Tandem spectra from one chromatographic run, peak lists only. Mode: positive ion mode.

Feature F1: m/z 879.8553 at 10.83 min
strong (>30%): 577.514 578.518 579.529 580.533 605.544 606.549
medium (5-30%): 552.500 608.565 792.581
weak (<5%): 550.484 551.501 862.787

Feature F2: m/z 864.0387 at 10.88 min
strong (>30%): 564.538 589.549 590.555
medium (5-30%): 563.536 565.549 566.557 577.514 578.518 846.790
weak (<5%): 576.504 604.534

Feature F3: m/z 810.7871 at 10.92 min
strong (>30%): 537.518
medium (5-30%): 184.071 551.495 565.551 793.755 810.785

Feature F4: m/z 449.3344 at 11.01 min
strong (>30%): 59.063 449.332
weak (<5%): 88.114 89.118 102.127 208.089 354.941 366.194 389.197 391.199

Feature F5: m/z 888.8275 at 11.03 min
strong (>30%): 615.564 888.826
medium (5-30%): 565.550 589.548 591.567 593.585 601.514 603.528 871.804
weak (<5%): 184.072 587.532 605.543 631.569 787.598 853.801

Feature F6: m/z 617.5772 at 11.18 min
strong (>30%): 617.579
medium (5-30%): 592.667
weak (<5%): 88.115 99.118 102.128 103.128 185.148 530.331 558.287 600.388

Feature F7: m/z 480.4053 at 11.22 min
strong (>30%): 88.114 89.117
weak (<5%): 90.118

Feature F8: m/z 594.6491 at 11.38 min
strong (>30%): 356.387 594.650
weak (<5%): 338.376

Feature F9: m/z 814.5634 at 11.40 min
strong (>30%): 814.558
medium (5-30%): 184.073 755.491
weak (<5%): 185.076 609.526 628.530 629.536 631.500 673.495 673.520 756.544 771.486

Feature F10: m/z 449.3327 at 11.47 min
strong (>30%): 59.064 449.335
weak (<5%): 88.115 102.130 389.012

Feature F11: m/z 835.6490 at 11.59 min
strong (>30%): 835.651
medium (5-30%): 184.072 652.594 776.585
weak (<5%): 185.076 734.563 748.515

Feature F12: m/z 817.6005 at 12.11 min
strong (>30%): 817.593
medium (5-30%): 184.072
weak (<5%): 185.075 186.077 600.489 676.525 757.538 758.435 758.506 759.564 799.679

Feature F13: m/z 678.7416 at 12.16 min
strong (>30%): 356.387 678.743

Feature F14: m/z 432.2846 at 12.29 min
strong (>30%): 102.128 432.284
medium (5-30%): 88.114 349.193 415.252
weak (<5%): 89.063 133.086 177.113 379.912 397.934 415.193

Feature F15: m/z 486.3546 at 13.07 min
strong (>30%): 486.352
medium (5-30%): 88.113
weak (<5%): 59.064 102.126

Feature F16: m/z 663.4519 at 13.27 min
strong (>30%): 663.445
medium (5-30%): 439.198 495.260 551.322 562.395 576.410 607.384
weak (<5%): 88.111 102.128 184.071 383.133 383.154 525.897

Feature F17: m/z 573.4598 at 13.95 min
strong (>30%): 573.462
medium (5-30%): 59.063 556.269
weak (<5%): 88.112 132.136 414.280 415.257 453.180 513.191 513.231 556.432

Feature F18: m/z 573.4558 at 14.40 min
strong (>30%): 573.462
medium (5-30%): 59.064
weak (<5%): 88.115 413.252 415.263 415.277 556.254

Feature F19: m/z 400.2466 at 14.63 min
strong (>30%): 88.113 400.247
medium (5-30%): 271.153 339.966 383.274
weak (<5%): 102.129 383.294

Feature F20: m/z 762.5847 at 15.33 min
strong (>30%): 762.590
medium (5-30%): 184.072 621.480
weak (<5%): 185.075 186.077 385.273 413.266 577.509 599.501 647.503 719.454

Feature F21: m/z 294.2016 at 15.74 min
strong (>30%): 161.096 221.117 277.174 294.201
medium (5-30%): 88.114 102.129 103.132 113.951 130.977 131.958 149.960 165.056 174.007 203.103 234.054 238.138 252.178 277.138

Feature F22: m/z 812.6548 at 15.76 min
strong (>30%): 627.530
medium (5-30%): 184.073 197.080 341.304 671.490 769.474 795.622
weak (<5%): 629.508 753.466

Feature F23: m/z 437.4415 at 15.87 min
strong (>30%): 88.113 437.442
medium (5-30%): 149.023 150.028 256.965 317.049 336.198 350.216 350.341 354.166 377.115 377.193 377.245 392.285 420.308
weak (<5%): 102.129 267.155 367.195

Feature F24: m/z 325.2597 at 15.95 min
strong (>30%): 88.113 325.260
medium (5-30%): 127.086 208.167 222.985 223.108 224.135 224.175 238.150 242.145 242.184 264.971 264.991
weak (<5%): 84.083 139.015 224.099 266.148 283.172

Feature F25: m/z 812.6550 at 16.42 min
strong (>30%): 627.530
medium (5-30%): 184.072 197.080 341.303 671.493 795.623
weak (<5%): 769.467

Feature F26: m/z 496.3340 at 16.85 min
strong (>30%): 414.266 496.335
medium (5-30%): 184.072 478.323
weak (<5%): 104.108 413.260

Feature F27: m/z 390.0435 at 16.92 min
strong (>30%): 88.114 107.966 271.935 348.988 355.280
medium (5-30%): 102.127 276.889 284.905 294.905 294.924 329.855 329.884 329.935 329.960 346.031 355.071 355.252 373.308

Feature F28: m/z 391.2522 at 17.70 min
strong (>30%): 149.023
medium (5-30%): 167.033 279.158

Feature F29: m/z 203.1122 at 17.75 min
strong (>30%): 82.999 101.009 143.055 203.111
medium (5-30%): 101.952 102.092 102.128 143.018 161.969
weak (<5%): 142.976 161.065

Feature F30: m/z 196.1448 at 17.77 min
strong (>30%): 113.950 154.977 196.143
medium (5-30%): 54.939 69.963 71.941 73.031 84.083 112.051 131.958 151.094 154.099 155.012 179.075 179.097
weak (<5%): 111.055 137.053 137.109

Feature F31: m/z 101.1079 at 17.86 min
strong (>30%): 59.063 101.109
medium (5-30%): 55.057 56.061 84.090
weak (<5%): 53.042 60.049 83.088

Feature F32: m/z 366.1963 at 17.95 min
strong (>30%): 88.113 279.091
medium (5-30%): 201.048 223.101 243.891 282.175 283.214 296.919 314.931 331.950
weak (<5%): 349.182

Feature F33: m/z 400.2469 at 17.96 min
strong (>30%): 88.114 400.249
medium (5-30%): 165.090 256.959 271.153 338.963 339.965 383.275
weak (<5%): 88.077 102.126 219.921 340.965

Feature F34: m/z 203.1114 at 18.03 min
strong (>30%): 82.999 101.009 143.054 203.112
medium (5-30%): 101.950 143.018
weak (<5%): 142.975 162.001

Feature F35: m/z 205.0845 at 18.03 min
strong (>30%): 84.998 103.006 118.090 128.963 145.052
medium (5-30%): 102.968 144.998 145.005 169.971 170.967 172.092 187.092
weak (<5%): 59.083

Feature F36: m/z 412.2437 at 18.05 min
strong (>30%): 100.114 412.249
medium (5-30%): 83.090 208.166 272.900 311.175 334.001 351.902 352.051
weak (<5%): 310.874 325.190

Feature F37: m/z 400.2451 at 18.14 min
strong (>30%): 88.113 271.153 383.276 400.250
medium (5-30%): 121.064 165.093 256.962 257.970 338.964 339.969 341.088 383.301
weak (<5%): 89.060 100.125 219.925 339.844 339.931

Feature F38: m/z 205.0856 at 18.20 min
strong (>30%): 84.997 103.006 103.973 118.086 128.957 145.013 145.056 170.087 186.993
medium (5-30%): 102.969 149.019 162.129 163.092 169.966 170.969 187.011 187.990 188.084

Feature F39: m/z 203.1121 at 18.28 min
strong (>30%): 82.999 101.009 143.055 203.111
medium (5-30%): 143.018 161.067 161.967 168.109
weak (<5%): 84.996 102.091 111.007 125.013

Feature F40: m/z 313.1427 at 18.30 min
strong (>30%): 91.055 149.023 313.142
medium (5-30%): 205.084
weak (<5%): 212.145 271.934

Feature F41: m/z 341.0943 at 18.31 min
strong (>30%): 341.093
medium (5-30%): 88.114 158.903 165.067 219.009 220.940
weak (<5%): 91.056 98.977 132.922 194.927 218.935 228.092 229.040 258.978 280.940 280.963 281.083 296.968

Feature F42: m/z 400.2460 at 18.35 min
strong (>30%): 88.113 339.965 383.285 400.249
medium (5-30%): 256.971 257.971 271.156 279.929 279.944 295.941 338.959 383.266
weak (<5%): 165.097 280.963 281.939 338.979 340.942 356.958

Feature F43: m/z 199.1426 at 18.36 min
strong (>30%): 98.977 157.974 199.144
medium (5-30%): 56.970 57.942 97.991 98.961 102.972 115.050 116.949 129.101 138.967 140.004 140.039 157.100 158.010 180.973 181.023

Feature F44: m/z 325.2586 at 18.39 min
strong (>30%): 88.113 208.171 226.166 242.185 325.258
medium (5-30%): 84.083 98.979 139.010 180.170 182.089 204.956 220.966 223.115 256.963 265.057 265.152 280.096 308.255

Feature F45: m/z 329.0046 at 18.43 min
strong (>30%): 98.985 174.992 252.994 329.000
medium (5-30%): 176.988 224.982 250.994 292.877 312.155 312.233
weak (<5%): 102.128 180.994 185.107 216.942 284.179 310.861 312.321

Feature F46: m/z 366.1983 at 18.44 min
strong (>30%): 88.114 279.092 366.197
medium (5-30%): 201.047 223.108 245.972 264.957 305.981 306.162 324.191
weak (<5%): 200.009 245.933 279.125 282.178 283.184 306.002 331.271 349.221

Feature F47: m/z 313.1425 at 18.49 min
strong (>30%): 91.055 149.023 205.085 313.144
medium (5-30%): 294.871 296.191
weak (<5%): 121.026 239.074

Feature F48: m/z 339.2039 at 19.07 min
strong (>30%): 98.976 158.995 219.016 256.963
medium (5-30%): 102.129 174.939 180.977 214.951 219.055 256.130 279.048 339.208
weak (<5%): 154.931 159.032 172.944 198.961 216.947 260.956

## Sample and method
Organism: Mus musculus
Material: kidney
Genotype: db/m
Enos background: +/+
Health: control
Dataset: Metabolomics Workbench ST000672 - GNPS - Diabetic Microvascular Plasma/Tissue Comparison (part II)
